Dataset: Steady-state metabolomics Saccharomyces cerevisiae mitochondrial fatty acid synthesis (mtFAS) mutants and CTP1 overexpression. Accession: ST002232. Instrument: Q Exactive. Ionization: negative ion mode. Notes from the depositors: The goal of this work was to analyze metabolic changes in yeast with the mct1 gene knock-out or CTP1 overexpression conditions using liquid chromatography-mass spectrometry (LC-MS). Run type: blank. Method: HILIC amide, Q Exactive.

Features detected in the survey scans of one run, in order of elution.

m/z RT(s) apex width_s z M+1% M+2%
215.057 348 1.4e6 4 - - -
189.042 348 1.4e6 3 - - -
253.120 348 1.4e6 1 - - -
232.084 348 1.4e6 11 - - -
244.084 348 1.4e6 9 - - -
215.069 348 1.4e6 2 - - -
218.068 348 1.3e6 4 - - -
230.068 348 1.3e6 7 - - -
263.105 348 1.3e6 1 - - -
238.073 348 1.3e6 2 - - -
160.088 348 1.2e6 9 - - -
128.026 348 1.2e6 5 - - -
241.121 348 1.2e6 8 - - -
199.099 348 1.2e6 12 - - -
143.049 348 1.2e6 4 - - -
217.084 348 1.2e6 4 - - -
176.083 349 2.3e6 13 - - -
278.116 349 2.1e6 2 - - -
257.116 349 1.6e6 2 - - -
218.105 349 1.6e6 9 - - -
269.115 349 1.6e6 2 - - -
132.061 350 3.1e6 5 - - -
79.030 350 2.8e6 5 - - -
117.046 350 2.7e6 7 - - -
213.078 350 2.1e6 12 - - -
166.062 350 2.1e6 12 - - -
77.014 350 1.8e6 5 - - -
103.018 350 1.2e6 1 - - -
144.020 350 2.6e6 3 - - -
140.026 350 1.4e6 5 - - -
130.029 350 1.3e6 2 - - -
85.004 351 4.4e6 6 - - -
134.895 351 2.6e6 1 - - -
131.041 351 1.6e6 1 - - -
219.089 351 1.3e6 11 - - -
141.021 352 3.7e6 1 - - -
118.005 352 2.3e6 1 - - -
131.041 352 1.6e6 2 - - -
103.018 352 1.4e6 3 - - -
188.083 352 1.3e6 11 - - -
82.030 353 6.0e6 2 - - -
81.046 353 4.1e6 2 - - -
122.073 353 1.3e6 3 - - -
145.016 353 1.5e6 1 - - -
114.010 353 1.4e6 1 - - -
106.045 355 1.9e6 2 - - -
82.030 355 5.8e6 3 - - -
82.041 355 4.3e6 1 - - -
91.033 355 2.7e6 2 - - -
94.030 355 1.7e6 3 - - -
131.041 355 1.2e6 3 - - -
97.041 356 2.9e6 3 - - -
139.052 356 1.9e6 5 - - -
134.895 357 2.5e6 2 - - -
82.041 358 3.0e6 2 - - -
82.030 359 5.4e6 2 - - -
107.038 359 2.0e6 2 - - -
141.021 359 1.3e6 1 - - -
82.041 360 2.7e6 3 - - -
136.892 361 2.4e6 2 - - -
82.030 362 4.1e6 2 - - -
125.036 362 2.7e6 5 - - -
117.021 362 2.0e6 2 - - -
124.015 362 1.6e6 2 - - -
110.025 362 1.4e6 3 - - -
141.021 362 1.4e6 2 - - -
122.025 362 1.4e6 12 - - -
75.009 362 1.2e6 8 - - -
201.026 363 2.7e6 5 - - -
184.010 363 1.3e6 3 - - -
217.003 363 6.0e6 5 1 6 -
160.052 364 3.9e6 1 - - -
201.078 364 2.1e6 2 - - -
202.074 364 2.1e6 2 - - -
205.073 364 1.8e6 1 - - -
172.052 364 1.8e6 2 - - -
190.062 364 1.6e6 2 - - -
147.057 364 1.3e6 2 - - -
213.078 364 1.3e6 2 - - -
130.041 365 2.4e6 1 - - -
131.037 365 1.5e6 1 - - -
109.041 366 3.8e6 1 - - -
91.030 366 2.8e6 1 - - -
132.057 366 2.3e6 1 - - -
134.036 366 2.2e6 1 - - -
120.057 366 2.1e6 1 - - -
148.052 366 1.7e6 1 - - -
122.036 366 1.6e6 1 - - -
157.052 366 1.3e6 1 - - -
105.046 366 1.3e6 1 - - -
118.041 366 1.3e6 1 - - -
171.068 366 1.2e6 1 - - -
116.026 366 1.2e6 1 - - -
109.041 367 5.7e6 1 - - -
83.025 367 4.3e6 1 1 4 -
98.025 367 2.9e6 1 1 6 -
95.025 367 2.0e6 1 - - -
107.025 367 1.8e6 1 - - -
111.020 367 1.5e6 1 - - -
107.037 367 1.3e6 1 - - -
125.036 367 1.2e6 1 - - -
82.030 367 1.2e6 1 - - -
93.010 368 1.8e6 6 - - -
83.025 368 3.3e6 2 - - -
85.004 368 5.3e6 4 1 2 -
136.892 368 2.6e6 2 - - -
116.929 368 2.1e6 1 - - -
106.041 370 5.6e6 1 1 5 -
109.041 370 2.6e6 1 - - -
83.025 370 2.0e6 1 - - -
91.030 370 1.5e6 1 - - -
109.041 372 4.2e6 2 1 5 -
83.025 372 3.4e6 2 1 4 -
91.030 372 2.9e6 2 1 6 -
98.025 372 2.2e6 2 - - -
134.036 372 1.9e6 2 - - -
132.057 372 1.8e6 2 1 6 -
122.036 372 1.8e6 2 - - -
148.052 372 1.8e6 2 - - -
130.041 372 1.6e6 2 1 8 3
95.025 372 1.4e6 2 1 4 -
124.052 372 1.3e6 2 - - -
120.057 372 1.3e6 3 - - -
107.025 372 1.3e6 2 - - -
136.052 372 1.2e6 2 1 5 -
121.041 372 1.2e6 2 1 6 -
85.004 373 3.7e6 2 - - -
98.025 376 2.4e6 1 - - -
109.041 376 3.7e6 1 1 5 -
83.025 376 3.0e6 1 1 3 -
91.030 376 2.0e6 1 1 7 -
134.036 376 1.7e6 1 1 6 -
122.036 376 1.6e6 1 1 6 -
132.057 376 1.5e6 1 - - -
93.010 376 1.5e6 2 - - -
75.009 376 1.4e6 1 - - -
95.025 376 1.4e6 1 - - -
130.041 376 1.4e6 1 1 5 -
148.052 376 1.4e6 1 1 9 -
85.004 378 3.2e6 4 - - -
96.960 378 2.2e6 16 - - -
134.895 378 6.1e6 7 - - -
136.892 378 1.8e6 7 - - -
106.041 381 4.5e6 1 1 6 -
106.041 384 5.2e6 1 1 6 -
109.041 392 5.4e6 2 1 6 -
91.030 392 3.8e6 2 1 6 -
83.025 392 3.5e6 2 1 3 6
98.025 392 3.3e6 3 1 4 -
132.057 392 2.8e6 2 1 7 -
117.020 392 2.1e6 2 1 3 -
134.036 392 2.1e6 2 1 6 -
148.052 392 2.1e6 2 1 9 4
130.041 392 2.1e6 2 1 6 -
120.057 392 1.8e6 2 1 8 -
75.009 392 1.8e6 6 - - -
122.036 392 1.7e6 2 1 8 -
124.052 392 1.6e6 2 - - -
136.052 392 1.6e6 2 1 6 -
105.046 392 1.5e6 2 - - -
95.025 392 1.5e6 3 - - -
121.041 392 1.4e6 2 - - -
145.052 392 1.4e6 2 1 9 20
107.025 392 1.4e6 2 - - -
92.026 392 1.3e6 2 - - -
118.041 392 1.3e6 2 - - -
171.068 392 1.2e6 2 1 10 -
82.030 392 1.2e6 1 - - -
107.037 392 1.2e6 2 - - -
131.037 392 1.2e6 1 - - -
106.041 400 3.2e6 2 1 6 -
83.025 400 1.3e6 2 - - -
117.020 403 1.3e6 1 1 5 -
106.041 404 6.4e6 1 1 5 -
109.041 404 2.2e6 1 1 6 -
83.025 404 1.6e6 1 1 4 -
91.030 404 1.5e6 1 1 5 -
117.020 404 1.3e6 1 - - -
184.010 408 1.4e6 25 - - -
106.041 409 5.3e6 1 1 5 -
85.004 410 1.7e6 8 - - -
217.003 412 6.4e6 27 1 7 1
201.026 412 4.9e6 26 - - -
117.020 413 1.8e6 1 - - -
83.025 413 1.2e6 2 - - -
128.036 415 3.3e6 24 1 6 -
109.041 416 3.2e6 1 1 5 -
83.025 416 2.4e6 1 - - -
98.025 416 2.1e6 1 - - -
122.036 416 1.3e6 1 1 5 4
130.041 417 2.9e6 1 1 6 -
120.057 417 2.2e6 1 - - -
132.057 417 2.0e6 2 - - -
171.068 417 1.7e6 1 1 10 -
157.052 417 1.5e6 1 - - -
131.037 417 1.4e6 1 - - -
96.960 417 1.4e6 23 - - -
109.041 419 4.1e6 1 - - -
91.030 419 3.2e6 1 1 5 -
83.025 419 3.1e6 1 - - -
132.057 419 2.3e6 1 1 8 -
130.041 419 2.2e6 1 1 8 -
148.052 419 1.6e6 1 1 8 -
134.036 419 1.6e6 2 1 6 -
122.036 419 1.5e6 1 - - -
105.046 419 1.4e6 1 - - -
145.052 419 1.4e6 1 - - -
124.052 419 1.3e6 1 - - -
118.041 419 1.2e6 1 - - -
136.052 419 1.2e6 1 - - -
146.966 421 2.1e6 10 - - -
83.025 423 1.9e6 1 - - -
109.041 424 4.6e6 2 1 7 -
91.030 424 3.9e6 1 1 4 -
83.025 424 3.4e6 1 1 4 -
132.057 424 2.8e6 1 1 7 -
130.041 424 2.5e6 2 1 9 -
148.052 424 1.9e6 2 - - -
134.036 424 1.8e6 2 1 7 -
120.057 424 1.8e6 2 - - -
122.036 424 1.7e6 2 1 6 -
105.046 424 1.7e6 2 - - -
145.052 424 1.6e6 1 - - -
124.052 424 1.6e6 2 - - -
118.041 424 1.5e6 1 - - -
136.052 424 1.4e6 2 - - -
157.052 424 1.3e6 2 1 8 -
93.010 424 1.3e6 5 - - -
92.026 424 1.3e6 2 - - -
107.025 424 1.3e6 2 1 6 -
107.037 424 1.3e6 2 - - -
171.068 424 1.2e6 2 - - -
130.088 424 1.7e6 31 - - -
109.041 425 4.5e6 1 1 6 -
91.030 425 3.0e6 1 - - -
132.057 425 2.4e6 1 1 8 -
130.041 425 2.1e6 1 - - -
85.004 425 2.0e6 12 - - -
148.052 425 1.7e6 1 1 7 -
120.057 425 1.5e6 1 - - -
122.036 425 1.5e6 1 - - -
105.046 425 1.4e6 1 - - -
136.052 425 1.3e6 1 - - -
145.052 425 1.3e6 1 - - -
95.025 425 1.2e6 1 - - -
118.041 425 1.2e6 1 - - -
92.026 425 1.2e6 1 - - -
106.041 428 4.9e6 1 1 6 -
109.041 428 2.1e6 1 - - -
83.025 428 1.5e6 1 - - -
91.030 428 1.3e6 1 - - -
83.025 430 1.6e6 2 1 3 -
106.041 430 6.5e6 1 1 5 -
109.041 430 2.2e6 2 1 5 -
91.030 430 1.4e6 1 1 7 -
106.041 431 6.1e6 1 1 5 -
106.041 434 6.1e6 1 1 6 -
83.025 434 1.7e6 3 1 3 -
91.030 434 1.5e6 2 - - -
85.005 436 1.6e6 2 - - -
106.041 440 2.9e6 3 1 6 -
106.041 444 4.9e6 2 1 6 -
109.041 444 2.2e6 2 1 5 -
83.025 444 1.6e6 2 - - -
117.020 444 1.4e6 2 - - -
91.030 444 1.3e6 2 - - -
85.004 448 1.7e6 4 1 3 -
109.041 448 2.7e6 1 - - -
98.025 448 2.4e6 2 - - -
83.025 448 2.1e6 1 - - -
117.020 448 1.8e6 1 1 5 -
75.009 448 1.6e6 3 - - -
85.004 449 1.4e6 2 - - -
106.041 449 6.5e6 1 - - -
83.025 449 1.6e6 1 - - -
91.030 449 1.4e6 1 - - -
106.041 455 6.3e6 1 1 6 -
109.041 455 2.2e6 1 1 6 -
83.025 455 1.6e6 1 - - -
91.030 455 1.5e6 1 - - -
117.020 455 1.3e6 1 - - -
85.005 455 1.2e6 1 - - -
184.010 455 1.6e6 21 - - -
109.041 456 1.7e6 1 - - -
117.020 457 1.6e6 1 - - -
201.026 459 6.1e6 44 - - -
117.020 460 1.2e6 1 - - -
85.004 461 1.4e6 6 - - -
141.017 462 1.4e6 17 - - -
106.041 463 3.1e6 2 - - -
109.041 466 2.4e6 1 1 5 -
91.030 466 1.8e6 1 - - -
83.025 466 1.7e6 1 - - -
132.057 466 1.3e6 1 - - -
85.004 468 1.6e6 5 - - -
106.041 470 4.7e6 1 1 5 -
109.041 470 1.8e6 1 1 7 -
83.025 470 1.3e6 1 - - -
85.004 471 1.8e6 4 - - -
109.041 475 1.7e6 1 1 6 -
83.025 475 1.4e6 1 - - -
106.041 475 5.4e6 1 1 6 -
91.030 475 1.2e6 1 1 5 -
83.025 480 1.4e6 2 - - -
117.020 480 1.2e6 1 - - -
106.041 480 6.7e6 2 1 5 -
109.041 480 2.2e6 2 - - -
91.030 480 1.3e6 2 - - -
106.041 482 3.3e6 1 - - -
117.020 482 1.2e6 1 - - -
85.004 484 1.3e6 2 - - -
136.892 486 1.4e6 8 - - -
109.041 486 3.2e6 1 1 6 -
91.030 486 2.3e6 1 1 5 -
83.025 486 2.1e6 1 - - -
132.057 486 1.5e6 1 - - -
134.036 486 1.2e6 2 1 7 -
148.052 486 1.2e6 1 - - -
109.041 487 2.3e6 1 - - -
83.025 487 1.7e6 1 - - -
130.041 487 1.2e6 2 - - -
134.895 488 5.2e6 3 - - -
116.929 488 4.3e6 46 - - -
136.892 488 1.6e6 1 - - -
130.041 491 1.8e6 1 - - -
120.057 491 1.5e6 1 1 6 -
132.057 491 1.4e6 3 - - -
135.045 492 2.6e6 5 - - -
179.035 492 6.1e6 4 1 9 -
106.041 495 6.7e6 1 1 5 -
109.041 495 2.5e6 2 1 5 -
98.025 495 1.9e6 2 1 5 -
83.025 495 1.8e6 2 - - -
91.030 495 1.7e6 1 - - -
134.036 495 1.2e6 1 - - -
130.041 495 1.9e6 1 - - -
132.057 495 1.6e6 1 1 7 -
120.057 495 1.4e6 1 - - -
85.005 496 1.7e6 2 - - -
106.041 497 6.5e6 1 1 5 -
130.041 498 1.4e6 1 - - -
132.057 498 1.3e6 1 - - -
91.030 500 2.8e6 1 - - -
132.057 500 2.0e6 1 - - -
130.041 500 1.6e6 1 - - -
134.036 500 1.5e6 1 - - -
122.036 500 1.5e6 1 - - -
148.052 500 1.4e6 1 - - -
120.057 500 1.2e6 1 - - -
109.041 502 4.0e6 2 1 5 -
91.030 502 3.0e6 2 - - -
130.041 502 1.8e6 2 - - -
148.052 502 1.5e6 2 1 6 -
105.046 502 1.3e6 2 - - -
124.052 502 1.2e6 2 - - -
95.025 502 1.2e6 2 - - -
83.025 503 2.8e6 2 1 4 -
132.057 503 2.2e6 2 1 7 -
136.052 503 1.2e6 2 1 5 -
145.052 503 1.2e6 2 - - -
83.025 504 1.4e6 1 - - -
83.025 510 2.2e6 1 - - -
109.041 512 3.5e6 2 1 6 -
91.030 512 2.5e6 2 1 6 -
83.025 512 2.3e6 1 - - -
122.036 512 1.3e6 2 - - -
75.009 512 1.3e6 2 - - -
130.041 513 2.7e6 2 1 6 -
132.057 513 2.0e6 2 1 8 -
120.057 513 2.0e6 2 1 6 -
134.036 513 1.6e6 2 1 7 -
157.052 513 1.5e6 2 1 7 6
171.068 513 1.4e6 2 1 10 -
148.052 513 1.3e6 2 1 8 5
131.037 513 1.2e6 2 - - -
109.041 516 3.1e6 2 - - -
91.030 516 2.3e6 2 - - -
83.025 516 2.2e6 1 1 4 -
109.041 521 3.6e6 1 1 6 -
91.030 521 2.8e6 2 1 5 -
83.025 521 2.7e6 1 - - -
132.057 521 2.1e6 1 - - -
130.041 521 1.7e6 1 - - -
122.036 521 1.5e6 2 - - -
105.046 521 1.2e6 1 1 6 49
83.025 521 1.7e6 1 - - -
109.041 524 3.5e6 1 - - -
83.025 524 2.5e6 1 - - -
91.030 524 2.4e6 1 - - -
132.057 524 1.8e6 1 1 7 -
130.041 524 1.6e6 1 - - -
148.052 524 1.5e6 1 - - -
134.036 524 1.4e6 1 - - -
122.036 524 1.3e6 1 - - -
120.057 524 1.2e6 1 1 7 -
83.025 525 2.4e6 1 - - -
109.041 530 3.8e6 1 1 7 -
91.030 530 2.8e6 1 1 5 -
83.025 530 2.8e6 1 1 3 -
98.025 530 2.4e6 2 1 5 -
